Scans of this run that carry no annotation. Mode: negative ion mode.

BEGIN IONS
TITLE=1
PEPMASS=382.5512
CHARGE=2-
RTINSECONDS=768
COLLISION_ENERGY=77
105.6259 28
119.5872 27
134.0474 100
243.9317 25
425.8940 30
END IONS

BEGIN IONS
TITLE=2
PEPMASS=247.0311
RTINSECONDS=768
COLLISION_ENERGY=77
64.9527 30
74.9952 4
77.0109 83
90.0321 14
122.0044 3
124.0199 100
155.9919 13
END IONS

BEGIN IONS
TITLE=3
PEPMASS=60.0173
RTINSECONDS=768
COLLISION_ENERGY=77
60.0173 100
END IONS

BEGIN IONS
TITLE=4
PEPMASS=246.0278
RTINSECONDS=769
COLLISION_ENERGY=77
64.9527 60
77.0106 100
120.8886 42
124.0199 97
END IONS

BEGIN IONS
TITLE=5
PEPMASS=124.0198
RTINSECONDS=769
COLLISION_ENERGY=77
41.0144 100
65.9490 65
77.0618 71
84.0303 64
86.9839 68
94.0295 80
END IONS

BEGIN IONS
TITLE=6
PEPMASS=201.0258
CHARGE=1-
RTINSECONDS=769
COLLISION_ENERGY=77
59.0140 100
62.3185 4
63.4915 4
157.0358 5
201.0255 8
END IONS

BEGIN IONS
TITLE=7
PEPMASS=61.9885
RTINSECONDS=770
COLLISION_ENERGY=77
45.9936 7
61.9885 100
END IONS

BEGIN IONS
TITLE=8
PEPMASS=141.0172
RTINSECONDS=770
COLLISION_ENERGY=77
59.0140 100
END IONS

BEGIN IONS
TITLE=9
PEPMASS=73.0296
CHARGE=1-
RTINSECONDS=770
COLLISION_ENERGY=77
73.0297 100
END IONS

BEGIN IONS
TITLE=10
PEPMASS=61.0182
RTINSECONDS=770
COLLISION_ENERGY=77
61.0182 100
END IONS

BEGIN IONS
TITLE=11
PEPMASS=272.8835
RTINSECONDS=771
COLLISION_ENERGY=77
51.3058 4
74.7241 4
85.7013 4
99.9260 26
116.9289 100
117.5682 3
272.8845 9
END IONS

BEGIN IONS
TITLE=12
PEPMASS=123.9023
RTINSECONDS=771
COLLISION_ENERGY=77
48.3705 7
94.0300 8
111.3859 8
123.9023 100
END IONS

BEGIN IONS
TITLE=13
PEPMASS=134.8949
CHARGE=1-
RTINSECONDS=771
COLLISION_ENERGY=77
40.0599 1
99.9260 11
134.8949 100
END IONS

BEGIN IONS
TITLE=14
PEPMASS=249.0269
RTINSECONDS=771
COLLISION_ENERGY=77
66.9485 93
77.0110 100
79.0068 67
81.0344 30
86.9444 28
124.0203 83
126.0156 52
END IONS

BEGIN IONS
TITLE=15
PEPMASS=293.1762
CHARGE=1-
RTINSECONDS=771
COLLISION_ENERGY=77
71.0142 10
86.0357 9
170.1177 9
220.1478 53
221.1554 100
236.1047 49
END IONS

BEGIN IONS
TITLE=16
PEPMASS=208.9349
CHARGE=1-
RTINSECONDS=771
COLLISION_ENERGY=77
47.9365 99
57.0536 82
105.5851 85
129.5091 99
145.2939 100
161.8529 88
END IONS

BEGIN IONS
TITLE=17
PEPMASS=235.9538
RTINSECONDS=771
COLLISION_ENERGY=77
59.0141 100
74.1108 46
87.8129 49
120.1500 57
144.9100 53
END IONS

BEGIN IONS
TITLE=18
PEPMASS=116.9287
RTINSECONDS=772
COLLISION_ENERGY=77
62.8868 2
72.0263 2
73.0296 17
99.9260 36
116.9288 100
END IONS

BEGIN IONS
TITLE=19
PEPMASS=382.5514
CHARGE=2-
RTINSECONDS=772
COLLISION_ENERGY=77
93.6480 33
95.5986 36
128.6311 28
134.0477 100
245.0328 30
271.4343 33
END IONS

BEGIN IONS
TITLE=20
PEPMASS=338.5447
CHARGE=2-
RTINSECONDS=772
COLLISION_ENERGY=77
71.3392 7
77.8058 8
78.9592 100
87.8505 9
89.0255 11
96.9702 9
111.0203 24
128.7188 9
158.9259 25
220.2977 8
237.3994 9
272.9580 10
END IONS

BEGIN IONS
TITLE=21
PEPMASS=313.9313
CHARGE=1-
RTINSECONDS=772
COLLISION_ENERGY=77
61.9886 100
118.0682 16
138.0447 14
202.9352 14
268.1033 14
END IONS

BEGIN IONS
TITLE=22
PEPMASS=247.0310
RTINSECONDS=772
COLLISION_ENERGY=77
64.9527 31
74.9954 5
77.0109 76
90.0318 11
122.0044 4
124.0198 100
155.9920 13
END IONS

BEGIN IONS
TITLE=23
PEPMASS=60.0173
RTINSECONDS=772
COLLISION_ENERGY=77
60.0173 100
END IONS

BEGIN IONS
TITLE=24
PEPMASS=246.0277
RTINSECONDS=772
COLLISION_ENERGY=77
64.9528 55
77.0111 100
77.0462 33
123.0168 41
124.0201 76
162.8328 39
END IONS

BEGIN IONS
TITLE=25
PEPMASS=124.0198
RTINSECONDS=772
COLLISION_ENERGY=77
53.3213 100
69.3469 99
116.7114 92
119.1369 93
END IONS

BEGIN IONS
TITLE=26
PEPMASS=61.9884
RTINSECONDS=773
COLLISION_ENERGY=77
45.9936 7
61.9885 100
END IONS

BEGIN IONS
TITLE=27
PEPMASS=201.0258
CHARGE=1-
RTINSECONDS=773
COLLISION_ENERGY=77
59.0140 100
95.5087 5
108.8154 4
157.0367 5
166.5136 4
END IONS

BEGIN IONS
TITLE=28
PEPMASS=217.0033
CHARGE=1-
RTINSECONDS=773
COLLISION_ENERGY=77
59.0139 100
78.9591 9
174.9933 31
END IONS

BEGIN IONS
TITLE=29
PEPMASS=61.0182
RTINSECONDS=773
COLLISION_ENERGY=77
61.0182 100
END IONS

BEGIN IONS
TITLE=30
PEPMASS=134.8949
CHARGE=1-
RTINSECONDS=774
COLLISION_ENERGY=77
74.8902 1
99.9260 12
134.8949 100
END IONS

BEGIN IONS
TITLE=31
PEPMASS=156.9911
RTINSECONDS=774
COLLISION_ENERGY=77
50.4012 8
50.6907 8
59.0140 100
85.6586 8
140.9909 8
END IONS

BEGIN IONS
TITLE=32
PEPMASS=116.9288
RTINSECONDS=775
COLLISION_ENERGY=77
67.0956 1
73.0296 11
93.9481 2
99.9260 31
116.9288 100
END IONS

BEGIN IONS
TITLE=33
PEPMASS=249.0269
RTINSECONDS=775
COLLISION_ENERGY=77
58.9044 30
66.9484 34
77.0109 72
79.0070 69
124.0203 100
126.0163 77
END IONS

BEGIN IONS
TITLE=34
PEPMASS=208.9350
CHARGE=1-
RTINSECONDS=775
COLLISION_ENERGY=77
50.6557 86
54.1136 91
79.4254 94
139.3368 100
156.6699 93
END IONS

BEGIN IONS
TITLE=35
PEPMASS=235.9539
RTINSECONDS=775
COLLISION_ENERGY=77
56.0087 44
59.0141 100
120.5745 44
179.5612 46
END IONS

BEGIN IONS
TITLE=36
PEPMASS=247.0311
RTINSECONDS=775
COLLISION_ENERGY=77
64.9527 34
74.9953 5
77.0109 84
90.0320 14
122.0045 5
124.0198 100
155.9919 14
END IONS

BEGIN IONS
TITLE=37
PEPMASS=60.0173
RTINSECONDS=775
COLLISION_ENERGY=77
60.0173 100
END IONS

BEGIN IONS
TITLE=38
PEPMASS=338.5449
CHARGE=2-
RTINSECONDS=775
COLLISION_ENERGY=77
78.9591 100
89.0246 13
96.9699 7
100.0408 5
111.0201 23
115.0980 3
142.0518 7
158.9257 27
176.9368 5
213.5369 3
262.0139 3
272.9570 8
274.0939 5
282.0383 4
323.0286 4
354.0624 3
384.9820 3
402.9975 4
END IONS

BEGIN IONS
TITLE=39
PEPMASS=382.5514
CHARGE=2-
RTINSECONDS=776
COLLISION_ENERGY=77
124.4380 33
134.0477 100
318.5586 34
410.5117 34
687.2878 38
END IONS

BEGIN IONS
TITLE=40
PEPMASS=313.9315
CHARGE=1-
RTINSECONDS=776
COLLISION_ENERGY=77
54.2170 18
61.9886 100
66.5696 18
76.2353 18
81.0240 20
103.7071 23
END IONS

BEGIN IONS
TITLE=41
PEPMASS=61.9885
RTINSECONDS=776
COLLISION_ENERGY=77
45.9936 7
61.9885 100
END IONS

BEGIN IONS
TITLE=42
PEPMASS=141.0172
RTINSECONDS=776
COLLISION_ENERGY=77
59.0140 100
END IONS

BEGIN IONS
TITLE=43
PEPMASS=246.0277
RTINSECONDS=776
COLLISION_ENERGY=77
64.9526 70
77.0112 100
124.0209 80
134.0848 42
178.8471 40
196.2147 42
END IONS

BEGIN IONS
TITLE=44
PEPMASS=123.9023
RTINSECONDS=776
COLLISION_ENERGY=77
40.7786 6
43.3545 5
52.4903 6
74.4773 7
75.4474 6
91.1871 6
97.6823 5
123.9024 100
END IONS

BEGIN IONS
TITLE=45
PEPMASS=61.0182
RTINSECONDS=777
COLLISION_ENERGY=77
61.0182 100
END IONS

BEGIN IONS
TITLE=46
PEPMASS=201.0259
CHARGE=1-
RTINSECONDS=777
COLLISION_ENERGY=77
59.0140 100
148.8169 4
157.0361 7
201.0265 9
END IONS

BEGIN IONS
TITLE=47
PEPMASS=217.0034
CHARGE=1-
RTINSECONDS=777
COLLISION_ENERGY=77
58.5208 6
59.0139 100
92.5804 6
162.8092 6
174.9928 28
END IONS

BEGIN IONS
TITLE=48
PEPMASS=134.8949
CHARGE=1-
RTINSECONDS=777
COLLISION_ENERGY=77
99.9260 11
134.8949 100
END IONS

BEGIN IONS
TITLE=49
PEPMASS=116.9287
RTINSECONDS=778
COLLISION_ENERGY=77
45.0297 2
46.9382 2
73.0297 14
99.9260 36
116.9288 100
END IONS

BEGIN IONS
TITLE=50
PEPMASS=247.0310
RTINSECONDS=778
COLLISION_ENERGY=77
64.9526 30
74.9954 4
77.0109 83
83.0460 3
90.0321 11
122.0042 5
124.0199 100
155.9920 8
END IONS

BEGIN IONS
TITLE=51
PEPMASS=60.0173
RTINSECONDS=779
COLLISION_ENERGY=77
60.0173 100
END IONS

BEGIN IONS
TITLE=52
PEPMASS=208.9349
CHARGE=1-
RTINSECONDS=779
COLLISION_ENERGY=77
47.2528 100
87.3279 78
99.0172 94
114.2374 86
119.6691 80
122.3174 80
122.7571 81
END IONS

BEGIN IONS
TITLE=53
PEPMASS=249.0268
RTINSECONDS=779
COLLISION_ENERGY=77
52.2368 47
66.9486 49
77.0107 100
80.4859 39
124.0201 53
END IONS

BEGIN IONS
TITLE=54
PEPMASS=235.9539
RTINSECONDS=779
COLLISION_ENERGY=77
59.0141 100
94.9509 49
140.1629 48
230.8377 49
END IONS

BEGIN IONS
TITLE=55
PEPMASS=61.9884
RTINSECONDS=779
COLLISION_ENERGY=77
45.9935 6
61.9885 100
END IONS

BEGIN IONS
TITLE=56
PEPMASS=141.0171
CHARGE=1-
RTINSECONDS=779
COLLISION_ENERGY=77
59.0140 100
END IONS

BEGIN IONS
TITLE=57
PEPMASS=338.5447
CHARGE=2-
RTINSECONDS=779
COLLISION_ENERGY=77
78.9594 100
88.7491 17
93.1326 13
104.0102 13
104.8274 13
111.0206 22
127.8454 15
158.9261 31
527.8613 17
END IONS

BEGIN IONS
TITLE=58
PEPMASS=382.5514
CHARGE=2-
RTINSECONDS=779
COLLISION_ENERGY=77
95.4857 37
108.9492 35
116.5496 30
134.0479 100
248.6829 38
END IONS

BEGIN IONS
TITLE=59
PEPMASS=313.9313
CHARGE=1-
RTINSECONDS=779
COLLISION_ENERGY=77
61.9886 100
70.6598 15
73.4961 17
78.3759 17
85.3570 16
90.5709 17
123.3254 16
190.5389 18
208.0608 16
252.3513 15
284.3460 15
END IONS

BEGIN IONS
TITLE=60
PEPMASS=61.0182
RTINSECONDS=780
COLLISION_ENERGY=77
61.0182 100
END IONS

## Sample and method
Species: Escherichia coli
Instrument: Thermo Orbitrap Exploris 240
Time: 4 h
Material: bacterial cell pellet
Strain: clinical isolate
Dose: 4x MIC
Dataset: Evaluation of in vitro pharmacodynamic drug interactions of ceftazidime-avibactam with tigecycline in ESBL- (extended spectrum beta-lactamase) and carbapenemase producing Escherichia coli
